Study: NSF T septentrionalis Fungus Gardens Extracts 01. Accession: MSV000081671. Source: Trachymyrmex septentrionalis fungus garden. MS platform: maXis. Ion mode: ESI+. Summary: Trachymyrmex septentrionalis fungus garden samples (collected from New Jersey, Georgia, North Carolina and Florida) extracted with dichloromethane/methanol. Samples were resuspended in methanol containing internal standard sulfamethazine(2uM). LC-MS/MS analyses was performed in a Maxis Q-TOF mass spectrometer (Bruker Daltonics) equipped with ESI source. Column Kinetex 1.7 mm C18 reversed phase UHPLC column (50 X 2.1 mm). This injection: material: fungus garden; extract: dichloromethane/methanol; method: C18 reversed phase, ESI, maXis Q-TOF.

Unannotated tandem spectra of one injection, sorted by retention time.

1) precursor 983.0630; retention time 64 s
239.0972 12
433.2010 18
435.9468 6
456.2331 7
531.0990 12
590.1810 12
652.9560 13
658.4570 11
671.8693 14
672.0286 10
678.8730 13
713.4971 18
716.0131 13
729.2068 7
741.9324 8
743.8483 12
747.8823 13
763.8178 8
765.5950 8
794.2646 12
796.6599 15
830.1948 14
832.7794 10
864.2892 15
869.8878 6
890.2347 14
921.9020 12
922.0048 100
923.0088 59
928.3174 9

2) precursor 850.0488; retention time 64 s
250.1172 9
447.2033 8
460.0675 6
478.6901 7
514.0032 12
520.9537 8
539.8387 7
556.0193 5
562.0387 8
573.9673 10
575.7079 4
576.9771 8
591.0828 10
598.1946 5
608.7578 5
622.9576 10
627.8458 6
633.9864 6
638.8094 5
640.9968 11
643.3455 6
644.7568 5
659.3094 9
675.2438 13
676.0135 12
679.9500 7
687.8571 4
715.0988 3
718.1812 4
719.1281 5
774.7840 8
798.9402 7
808.0005 100
808.9969 28
810.0016 11
811.3168 6

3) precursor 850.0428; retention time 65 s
418.8835 7
495.0338 10
517.1896 7
521.2443 6
541.2435 4
541.9811 11
554.0118 11
556.2643 5
571.9780 8
588.5786 8
630.9727 9
649.0347 8
656.9528 7
664.6877 6
668.7417 9
673.0155 7
675.9612 11
684.3111 6
702.8412 9
704.0692 6
716.1007 7
725.3015 5
808.0083 100
808.9880 17
809.0342 16
813.7449 5
814.0372 5

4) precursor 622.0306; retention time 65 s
246.0021 9
277.9633 13
291.9387 6
318.0426 7
338.9672 9
340.1018 9
356.9474 11
359.9992 7
377.1448 5
386.7136 6
398.1308 5
413.9924 8
414.9636 7
415.9649 8
420.0196 7
420.9162 4
434.1512 10
442.2057 11
457.9853 4
465.0766 7
475.9911 6
476.9811 6
477.9811 10
480.0416 3
481.9634 4
516.8622 5
533.6237 8
558.0237 6
622.0322 100

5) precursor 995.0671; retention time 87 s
215.9712 10
223.0537 12
432.1454 10
450.9971 13
452.0826 7
500.9250 10
554.7796 10
557.8677 7
588.2796 10
600.9910 10
605.0018 8
611.0460 7
619.6310 10
636.4180 8
668.2931 19
675.1882 9
676.8600 12
677.4694 20
687.0205 8
703.2166 8
739.7488 7
759.2476 10
763.6901 7
796.2592 14
806.1349 7
844.7618 5
860.0938 13
894.1011 8
914.4331 13
915.3394 12
921.8829 6
922.0040 100
923.0355 25
923.1459 8
924.0016 11
963.3840 7

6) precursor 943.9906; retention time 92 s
216.0967 11
221.0157 9
222.0464 15
442.7973 11
448.3596 6
459.9443 10
491.8445 12
502.8771 7
610.2177 11
626.7765 10
636.7708 8
642.0388 14
658.8995 6
663.7585 10
679.4459 15
710.9941 6
717.9402 8
719.9498 9
740.6542 10
749.1971 4
749.9387 9
757.9929 9
798.8470 9
809.7028 9
822.8088 10
829.2100 5
836.8876 17
867.3489 14
877.1335 6
943.9974 100

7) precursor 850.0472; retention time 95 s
266.9707 14
302.0190 8
395.1933 8
445.0599 8
480.1046 7
488.8290 9
492.8917 7
512.8558 9
520.0817 8
525.0061 6
558.8152 10
561.1499 12
566.8702 5
571.3115 12
612.5816 11
622.8709 6
624.5300 8
638.8262 6
660.8469 9
662.0325 7
673.7173 6
675.9907 4
676.0929 8
682.7977 5
693.9701 6
725.0731 5
733.7939 7
736.1074 4
736.4225 6
761.9486 6
762.9907 8
808.0024 100
808.9963 31
809.3513 7
847.2036 6

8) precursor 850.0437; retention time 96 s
295.0949 8
431.0455 8
437.2014 5
502.2145 9
503.4940 7
510.7445 6
537.9553 6
546.8422 7
548.0788 8
548.8119 7
558.2623 6
558.9629 6
570.9360 5
580.9753 10
582.1288 7
583.9234 7
594.6527 9
599.8103 8
606.9890 12
630.9602 5
655.9923 9
678.2580 8
684.3074 4
698.1221 7
706.0725 6
722.4037 6
733.0882 9
776.2723 6
791.9915 3
808.0008 100
809.0074 17
809.1005 7
809.2602 9
810.0121 10
811.0049 8

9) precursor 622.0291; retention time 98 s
198.0826 5
238.0388 5
245.1109 5
294.0636 7
307.0739 8
314.9425 7
383.9371 4
390.8370 7
393.9775 6
394.8521 8
397.8115 4
402.9896 5
407.7957 6
413.9570 5
420.8730 5
426.8537 4
430.9816 7
440.4627 8
454.8163 5
455.9751 8
466.9009 6
470.8403 4
472.0442 5
477.9920 4
478.7102 8
483.1785 4
510.8008 7
527.0472 5
527.1843 5
540.0035 19
545.5399 5
558.0132 12
559.0099 4
564.2434 5
581.0178 5
622.0267 100

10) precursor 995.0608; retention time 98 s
299.0518 9
323.1492 25
397.8892 17
448.4813 17
498.8794 11
507.2194 9
511.8665 12
573.1522 15
599.5406 8
618.4366 14
627.5095 17
648.2557 12
648.5899 10
658.7891 12
676.3968 15
701.7610 11
701.7941 17
713.0718 9
728.9709 14
747.8184 15
759.5171 18
773.9650 13
782.8487 8
786.8454 18
799.8898 12
824.8688 15
828.0643 14
829.0674 9
853.9110 15
863.7966 9
867.0858 5
882.6614 19
922.0071 100
923.0125 7
923.5413 6

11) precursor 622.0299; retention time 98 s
222.0425 5
279.1364 6
287.1126 7
289.0376 6
295.1345 9
307.2044 9
318.3383 6
327.1653 6
335.0311 7
357.0123 7
387.0939 6
393.9890 6
395.9781 5
397.4215 7
399.1034 5
412.8710 6
420.1815 6
424.6534 6
430.0539 7
430.8745 5
447.1770 5
455.9767 7
457.9921 6
471.1696 7
475.9822 12
477.4766 6
477.9884 8
521.1661 6
540.0268 5
546.0674 5
558.0082 8
570.2298 8
571.1685 5
581.2548 6
614.8229 8
622.0290 100

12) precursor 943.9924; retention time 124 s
351.2690 5
392.0205 6
476.9859 8
502.8546 7
522.8702 6
542.9407 9
572.9344 6
602.9600 8
603.2882 6
604.0369 11
605.7534 5
618.9841 7
622.6212 7
623.7758 4
656.5094 5
673.2959 8
729.9305 5
731.9291 6
736.6207 6
746.0262 6
751.3695 6
794.8176 4
805.2904 4
840.8339 6
889.0432 8
913.7418 4
943.9844 100

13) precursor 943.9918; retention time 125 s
478.8395 11
509.7808 9
512.0543 7
514.6761 5
536.1425 7
589.0856 11
590.5897 4
616.6788 9
619.0232 8
643.7840 6
644.0015 8
654.9307 8
668.6091 12
677.1959 5
699.1650 8
705.2070 9
719.7028 14
727.7187 4
756.5608 7
776.8903 7
782.3904 4
800.9939 10
807.2720 6
883.1912 11
888.2274 11
943.9860 100

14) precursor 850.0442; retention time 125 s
260.1260 10
286.1350 6
293.0183 6
354.9682 8
462.5500 11
462.9853 7
486.0952 8
492.8322 7
526.0663 6
526.7590 8
529.9113 7
548.1960 7
548.4662 10
565.9677 8
580.8334 8
590.4017 9
591.0533 5
595.4398 8
599.8260 6
614.9796 6
620.8839 6
632.0128 13
635.0524 9
635.1989 8
656.9337 11
676.9702 7
700.0201 6
718.1943 7
754.1378 6
765.0628 5
788.7930 5
802.9175 5
808.0029 100
809.0082 31
810.0008 11
846.2488 7

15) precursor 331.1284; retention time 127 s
170.0806 6
197.1333 17
198.1086 5
212.0086 18
241.0971 16
270.0815 7
275.9500 9
280.1656 11
285.0196 8
296.0963 12
313.0491 20
331.1297 100

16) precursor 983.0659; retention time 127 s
241.1019 10
272.0943 10
320.0781 9
348.9497 11
410.1407 6
558.7090 9
582.0355 6
627.8127 8
635.7842 5
646.6785 6
647.7372 7
657.9628 6
662.4603 11
679.7642 5
685.5268 12
686.8610 9
691.5336 4
720.0860 11
737.0653 7
737.1938 8
741.7758 8
747.7188 6
757.1938 5
760.6539 3
766.0161 8
794.1173 4
801.7959 7
805.6441 4
826.6042 9
847.7359 6
856.6898 6
922.0107 100
922.5613 5
923.0159 24
968.6944 10

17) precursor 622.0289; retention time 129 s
195.0887 11
237.1226 7
244.0971 7
262.9769 9
286.9338 6
308.0137 8
322.7899 7
329.0069 6
331.9649 8
361.4406 9
367.0602 6
382.8516 7
398.0572 9
402.8925 6
414.0825 6
420.9805 6
423.9997 5
424.1635 8
428.4995 6
435.1872 6
443.8471 9
444.1438 7
456.7112 8
461.2570 6
466.1700 6
468.3983 8
488.9454 6
494.0114 5
520.0314 9
539.9993 12
547.9590 5
558.0264 13
569.0299 6
594.5619 6
603.7083 10
622.0308 100

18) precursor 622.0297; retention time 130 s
247.9414 12
255.0362 14
289.9443 7
316.7718 11
353.1147 14
364.1735 12
371.9082 10
384.1815 8
394.9807 16
410.9892 16
416.5037 5
436.0464 11
460.5530 17
492.0927 12
493.0895 10
502.9615 13
540.0026 22
541.0093 8
583.1907 11
622.0273 100

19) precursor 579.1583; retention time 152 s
269.1462 7
283.0923 5
296.9100 6
301.0723 100
302.0702 10
302.0895 7
303.0734 5
330.9254 7
339.2206 10
342.1598 4
343.1119 7
351.1541 8
356.0828 7
362.2034 7
370.7425 5
375.1064 8
382.1595 5
401.0228 6
402.7572 4
409.1945 8
410.8195 8
412.2075 9
415.1552 8
418.2416 7
435.8600 9
446.1584 5
447.2025 8
453.1653 7
454.9706 5
460.0252 4
488.8271 10
511.2844 5
520.7247 6
522.1996 5
523.2468 6
550.2028 9

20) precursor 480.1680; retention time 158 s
196.1371 13
199.0502 6
200.1655 17
216.1197 15
246.0239 9
251.1052 7
263.1081 14
268.2146 13
274.1421 15
281.1531 12
301.0720 100
302.0051 19
302.0843 16
303.0681 10
307.0797 15
307.9881 7
313.3583 10
319.0800 14
331.2108 10
333.0742 14
335.0901 12
339.2207 27
357.2227 11
378.1749 13
418.0508 11
427.1535 14
431.2565 14
441.2143 16
445.3593 7
463.2015 12
471.1441 12

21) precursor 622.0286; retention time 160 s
194.1158 7
210.9430 6
225.1039 8
244.0921 8
272.0117 8
285.1685 14
286.1426 9
290.9330 8
321.1452 16
325.1297 7
328.1093 9
328.7617 11
340.2188 10
351.9769 8
353.1580 9
370.6552 12
396.1705 8
396.8453 6
408.0735 8
415.9883 8
430.1206 7
453.1970 7
454.1667 7
456.4823 9
459.2506 7
460.1998 7
468.2480 9
475.9734 8
509.1525 6
513.7092 9
525.6403 8
537.1605 6
539.2524 6
540.0012 17
552.6611 10
622.0283 100

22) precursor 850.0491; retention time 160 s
178.0531 7
224.0607 5
252.1344 7
254.0944 6
365.2858 7
404.1226 7
430.1252 7
452.9730 6
463.1727 7
514.5238 6
546.1334 6
550.2474 7
566.2194 6
579.9185 8
580.5916 9
620.2498 5
631.0790 10
638.4868 7
642.5397 5
643.2103 6
645.1475 6
646.3488 5
674.3140 6
675.9828 11
683.2417 9
685.1741 7
685.2409 7
690.3005 6
699.0727 7
718.5830 7
724.3311 6
743.1115 10
764.2667 6
807.9990 100
808.9894 10
809.2136 6

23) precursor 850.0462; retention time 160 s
188.0690 8
314.1359 10
368.1054 11
405.0862 11
433.1561 8
525.1896 7
539.1415 9
547.2078 10
569.1176 7
575.1118 7
580.5480 8
582.0330 9
589.6787 10
601.1375 7
607.8596 10
609.2361 9
614.8869 8
619.4191 7
622.0612 11
638.2125 8
653.1495 7
657.5458 8
657.6058 8
671.2698 8
675.9767 11
677.1138 13
716.1547 7
716.9730 7
718.2523 8
768.0891 6
770.1638 9
793.2771 8
807.9994 100
809.0125 12
815.3182 10
848.3327 8

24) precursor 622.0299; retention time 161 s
213.0989 11
235.0866 7
251.1385 7
261.0432 7
284.1473 7
297.2079 10
320.1995 8
324.0884 7
331.0986 8
357.1470 8
359.1753 8
364.1519 8
365.1377 7
375.0673 7
384.1068 10
391.9849 9
410.0492 7
413.1676 7
415.5080 7
415.9587 7
421.1703 7
428.9487 8
433.1596 10
458.8711 7
463.1653 7
478.9666 8
484.0477 11
489.0857 7
496.8231 7
509.6650 9
510.7151 8
540.0013 21
554.1307 7
558.0156 17
592.2939 8
622.0272 100

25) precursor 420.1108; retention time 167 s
179.0372 9
185.1280 10
196.0304 11
209.0979 9
216.0461 100
216.9772 20
217.0453 14
217.0859 11
218.0458 27
218.9787 10
219.0499 16
253.1301 10
257.9998 10
260.0341 36
274.0254 10
280.1456 11
282.0877 17
283.0103 9
290.0890 64
292.0874 18
293.1396 10
303.0923 66
304.1061 17
305.0923 37
317.1073 13
317.1276 10
321.0840 12
322.0772 21
330.1145 11
331.1196 14
334.9405 10
351.1393 11
360.2004 9
364.1264 9
366.9962 10
377.1961 10

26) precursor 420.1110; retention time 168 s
183.0759 10
212.0387 11
214.0404 10
216.0434 100
216.9785 17
217.0482 22
218.0446 52
219.0606 15
227.1091 14
227.9675 12
228.0472 26
229.0919 10
229.1385 11
242.0221 10
257.1297 10
260.0338 22
269.2036 13
284.1179 12
290.0822 51
291.0832 18
292.0822 39
293.0849 10
303.0627 10
303.0938 43
304.0993 28
305.0860 27
305.1709 10
306.0619 10
307.0922 11
322.1379 11
331.1203 28
334.1299 11
349.1278 13
363.1713 13
385.0384 11
402.1585 10

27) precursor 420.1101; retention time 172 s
198.9620 5
216.0437 100
216.0839 5
216.9809 15
218.0426 35
226.0397 18
227.0322 8
236.0826 5
239.0394 6
241.0763 5
260.0320 12
263.0447 6
269.2001 14
271.0359 6
275.0562 5
290.0815 54
291.0938 9
292.0846 12
293.0854 7
303.0917 46
304.0966 14
305.0951 10
306.1009 9
308.0544 7
317.1033 6
318.1053 9
323.0798 5
331.1202 13
334.0795 5
336.0762 8
336.1024 5
337.1036 5
351.1330 6
361.0840 5
394.0997 6
418.1399 5

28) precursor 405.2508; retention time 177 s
182.1366 12
184.0775 14
196.0769 13
202.9663 11
208.0472 9
210.1432 13
211.0693 15
216.1197 8
217.0853 14
228.0542 8
231.1058 9
233.1087 13
238.0953 13
240.0259 6
242.1494 9
245.1177 8
248.1040 10
253.1582 8
258.1981 10
273.1335 7
274.1574 7
277.1122 13
292.0125 7
295.1242 8
295.1646 8
297.8958 9
302.1876 100
316.1554 11
326.9893 13
327.0753 9
337.1448 11
348.9306 9
351.1761 8
364.2715 7
367.3381 8
374.2085 11

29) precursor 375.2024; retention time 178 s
180.0396 5
180.0998 7
187.1065 6
209.1346 5
212.1361 6
215.0999 5
230.1458 7
233.1276 6
235.1380 9
236.1205 8
237.1341 8
240.0695 5
240.1135 9
258.1338 7
270.0948 13
276.1392 7
294.0043 3
302.1841 41
304.9630 11
309.8012 4
311.0402 9
311.1133 5
313.1978 10
314.1284 7
318.1276 7
322.1520 7
326.1275 7
331.1773 9
331.2171 17
332.8483 3
344.0740 9
355.1770 5
357.1822 4
358.1827 8
368.1469 5
375.2045 100

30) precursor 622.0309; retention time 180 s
223.0667 6
237.0964 9
264.1276 7
275.0979 9
282.1281 8
283.1076 6
300.1860 7
302.1533 7
313.3221 6
316.9415 8
330.9469 7
343.1724 12
351.9590 8
354.0534 6
355.0090 6
356.1419 7
365.1006 6
366.1857 9
369.1453 6
415.2093 6
415.9167 7
446.9744 9
453.1224 6
455.9864 7
457.0768 6
458.7848 9
476.1924 9
478.0146 6
485.1909 9
489.0832 9
498.0394 7
500.1660 7
539.9982 15
575.1821 8
603.2820 7
622.0273 100

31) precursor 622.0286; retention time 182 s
188.0134 10
212.1299 9
216.1271 12
223.0179 9
242.0819 11
262.0649 12
270.0887 8
270.1805 14
277.0861 11
293.1815 11
295.0133 13
301.1751 9
307.1104 12
324.1897 9
326.1695 8
352.1681 13
374.0580 12
374.1801 13
377.1931 15
379.1599 13
413.9787 10
420.1465 11
427.1696 12
434.2245 10
441.0683 10
452.1068 8
494.0331 10
522.3040 9
530.8797 11
538.2847 8
540.0069 12
558.0134 13
565.2822 11
574.1599 9
620.2828 8
622.0289 100

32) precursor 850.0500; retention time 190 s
227.1088 9
231.0882 11
270.1663 11
341.1048 12
343.7173 15
344.1061 9
360.2019 11
385.0985 8
412.9027 8
429.1841 9
433.1837 9
442.1351 12
454.1734 15
461.9916 8
481.1602 9
490.1746 12
529.0187 8
554.6651 10
581.7352 8
592.8358 10
594.6058 10
600.1472 8
608.3945 10
624.7755 10
633.9937 9
670.2518 8
675.9764 21
737.1423 8
769.3538 12
769.7269 8
795.4056 12
807.9998 100
809.0268 18
829.7624 13
832.3915 12
833.2554 10

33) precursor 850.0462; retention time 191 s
195.1176 13
245.1094 6
257.0847 8
319.1459 7
339.1631 9
347.0948 6
353.1897 6
407.1828 7
491.2171 6
525.0585 8
528.2033 8
542.0198 12
543.9417 6
548.1729 7
570.9437 8
603.6069 6
603.6960 6
607.0427 6
622.1474 6
642.6920 11
651.2797 6
660.2746 7
668.4474 8
679.1633 7
690.5032 7
744.2737 7
766.1566 9
768.3592 8
793.3565 6
807.9999 100
809.0062 27
818.1800 7
825.2472 7
835.2830 7
837.5936 7
847.1923 7

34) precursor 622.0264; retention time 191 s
198.1257 8
205.9847 8
244.1398 7
256.1025 7
277.0756 7
287.0966 7
296.0763 6
296.9358 7
306.2754 8
309.1560 7
311.1956 6
319.1143 5
343.1094 6
353.1513 5
384.1839 6
405.1872 7
424.1059 7
435.0566 5
440.2206 8
478.1794 7
483.0989 8
492.2448 6
498.0072 6
499.5429 7
510.2058 8
512.1417 6
514.1855 9
526.1316 7
540.0033 17
546.2570 5
549.6939 6
556.7419 6
558.0168 8
571.6346 12
594.1734 6
622.0313 100

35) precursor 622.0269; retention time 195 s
184.0725 9
188.1057 7
190.0253 7
201.1265 9
213.1256 6
237.0655 9
255.1298 9
279.0947 6
296.1405 7
309.1536 7
330.0353 6
332.1870 6
349.0922 6
351.9865 6
370.1246 7
394.8192 6
397.8628 7
402.2484 6
405.1093 6
411.4810 10
413.9752 8
425.0978 6
426.0183 7
429.1931 13
448.1287 7
475.9863 7
477.5081 5
478.0021 8
502.1439 6
513.0409 6
540.0012 15
550.1515 5
602.3233 5
615.9152 6
619.7548 6
622.0306 100

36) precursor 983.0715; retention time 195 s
310.2412 15
329.1771 9
380.2386 11
383.2212 10
414.2422 12
424.2328 10
444.5290 13
455.1973 12
568.0862 11
583.2258 9
618.5829 15
618.8613 17
639.4966 18
646.6265 12
648.6915 15
655.7611 14
674.5740 24
679.1390 13
708.1614 15
713.9285 14
748.5631 10
772.2077 18
777.7018 10
804.9376 14
816.0644 12
825.3522 11
827.9598 9
839.1091 17
855.3500 11
863.9336 12
890.2224 10
917.2462 11
922.0028 100
923.0192 45
923.0756 22
981.2776 20

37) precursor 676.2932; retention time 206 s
223.0993 12
226.1222 11
243.1057 11
258.1399 11
284.1635 16
315.1321 11
341.1111 100
342.1104 12
375.1839 10
389.1871 10
403.1574 19
405.0972 10
408.1905 17
413.1571 18
413.2527 11
416.1772 10
419.1489 12
426.1897 24
452.1433 12
460.2499 10
462.6522 14
464.5319 11
492.7278 11
493.3331 11
525.0972 15
526.0306 13
527.2265 13
530.6807 12
541.1887 13
571.2908 11
580.2643 18
627.2819 11
633.2035 15
638.7817 13
655.7172 18
662.2560 15

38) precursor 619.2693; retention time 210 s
183.1245 42
186.0878 24
214.9086 26
234.0708 21
266.0811 25
276.1325 24
309.1519 27
320.1364 25
327.2275 24
341.1067 100
342.1884 21
363.1374 20
365.0768 21
369.9266 20
381.1847 24
384.0580 31
414.0765 22
415.1871 28
417.7101 28
423.1956 20
435.7072 32
436.6975 27
461.7112 28
477.1841 21
505.2677 21
509.4168 29
533.2299 25
540.0038 59
562.2645 21
565.2317 23
574.3016 26
576.7737 24
583.2520 24
600.6312 28
616.3292 31
617.2803 21

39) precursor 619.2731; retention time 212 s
184.0773 42
189.0807 37
194.0741 26
209.1282 27
221.0477 25
229.1499 35
230.0789 59
230.1394 29
233.0894 34
269.1109 28
284.0849 29
314.1177 23
341.1035 100
342.1116 24
356.0716 33
361.2142 29
379.1777 28
393.0611 30
396.6606 26
402.2732 28
406.1511 25
408.1886 60
413.7166 27
419.0944 27
426.1930 38
438.2417 26
445.1855 50
465.1162 26
505.1840 26
515.2217 24
517.9599 28
520.0602 24
530.1249 32
530.7477 25
551.2351 28
595.1686 31

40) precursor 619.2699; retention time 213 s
178.0483 41
183.0611 31
199.1446 31
214.1054 38
220.0667 35
227.0650 53
231.0751 34
251.1398 57
252.1396 27
258.1583 27
267.1167 36
268.1270 39
312.0931 50
319.1414 37
323.0047 44
324.9904 28
329.0324 38
341.1115 77
342.1156 53
351.9778 45
363.1903 27
381.1709 50
396.4194 35
405.2339 29
426.1612 29
439.5403 44
448.9912 31
465.1225 35
470.7174 34
478.1771 41
495.2179 43
496.1979 35
500.3195 38
540.0025 100
541.0419 35
575.2039 29
